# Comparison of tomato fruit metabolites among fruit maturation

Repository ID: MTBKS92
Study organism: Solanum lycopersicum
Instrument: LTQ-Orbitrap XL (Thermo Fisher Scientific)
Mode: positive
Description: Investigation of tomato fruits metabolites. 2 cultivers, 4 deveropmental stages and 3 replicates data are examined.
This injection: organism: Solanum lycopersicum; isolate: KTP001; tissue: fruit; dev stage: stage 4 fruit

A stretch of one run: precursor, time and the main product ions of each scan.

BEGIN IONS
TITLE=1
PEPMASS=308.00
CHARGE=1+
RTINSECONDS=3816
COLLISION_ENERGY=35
201.93 11
208.06 3
209.03 4
243.91 44
244.93 6
265.85 35
279.91 73
289.98 7
308.00 100
END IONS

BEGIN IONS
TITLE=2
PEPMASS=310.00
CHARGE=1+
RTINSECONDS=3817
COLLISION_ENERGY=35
201.87 3
203.89 10
208.06 3
243.94 17
245.05 3
245.92 33
246.98 4
267.84 40
281.88 94
291.99 9
309.85 100
END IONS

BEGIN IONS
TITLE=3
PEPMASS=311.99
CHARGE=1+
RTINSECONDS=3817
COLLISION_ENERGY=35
113.94 5
203.85 7
205.67 6
210.10 3
211.04 4
245.86 22
247.13 5
247.94 14
248.94 3
267.14 3
269.80 38
283.89 83
284.99 3
293.98 17
295.09 6
311.90 100
END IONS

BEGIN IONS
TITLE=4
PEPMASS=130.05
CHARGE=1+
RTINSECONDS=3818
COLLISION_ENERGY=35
83.77 28
129.88 100
END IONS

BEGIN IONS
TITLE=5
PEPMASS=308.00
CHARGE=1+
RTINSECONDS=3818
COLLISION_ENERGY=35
201.94 12
208.00 4
208.97 4
243.96 45
245.02 5
265.89 35
279.93 74
289.96 5
307.95 100
END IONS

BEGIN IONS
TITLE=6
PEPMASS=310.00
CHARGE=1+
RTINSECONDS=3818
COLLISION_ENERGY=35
201.92 3
203.88 7
243.96 17
245.01 3
245.96 30
267.84 39
281.91 81
291.97 9
309.94 100
END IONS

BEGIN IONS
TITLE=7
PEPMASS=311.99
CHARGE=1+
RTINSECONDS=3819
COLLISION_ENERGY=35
114.00 4
203.77 6
205.87 4
245.89 34
247.20 5
247.95 23
252.21 4
269.72 35
270.85 5
275.83 5
283.88 100
294.00 14
311.89 98
END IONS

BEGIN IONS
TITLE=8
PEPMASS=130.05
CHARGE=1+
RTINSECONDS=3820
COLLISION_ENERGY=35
83.80 28
129.83 100
END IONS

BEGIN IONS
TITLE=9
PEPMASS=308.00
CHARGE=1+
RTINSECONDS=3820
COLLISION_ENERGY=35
174.88 3
201.93 11
208.11 3
208.96 3
243.94 44
245.01 5
265.82 36
279.86 84
290.08 5
307.90 100
END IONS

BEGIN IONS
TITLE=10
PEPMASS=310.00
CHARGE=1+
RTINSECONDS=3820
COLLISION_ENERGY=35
201.91 3
203.93 7
209.06 3
243.94 15
245.87 30
247.06 4
267.83 33
281.89 80
292.10 10
309.89 100
END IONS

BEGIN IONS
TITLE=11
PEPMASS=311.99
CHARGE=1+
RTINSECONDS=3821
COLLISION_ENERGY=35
178.86 3
203.96 8
206.00 3
245.90 27
246.83 5
248.00 20
249.06 3
269.91 41
270.96 3
283.90 97
294.00 18
295.15 4
311.90 100
END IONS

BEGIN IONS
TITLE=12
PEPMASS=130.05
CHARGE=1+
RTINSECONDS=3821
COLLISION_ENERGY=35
83.79 26
129.79 100
END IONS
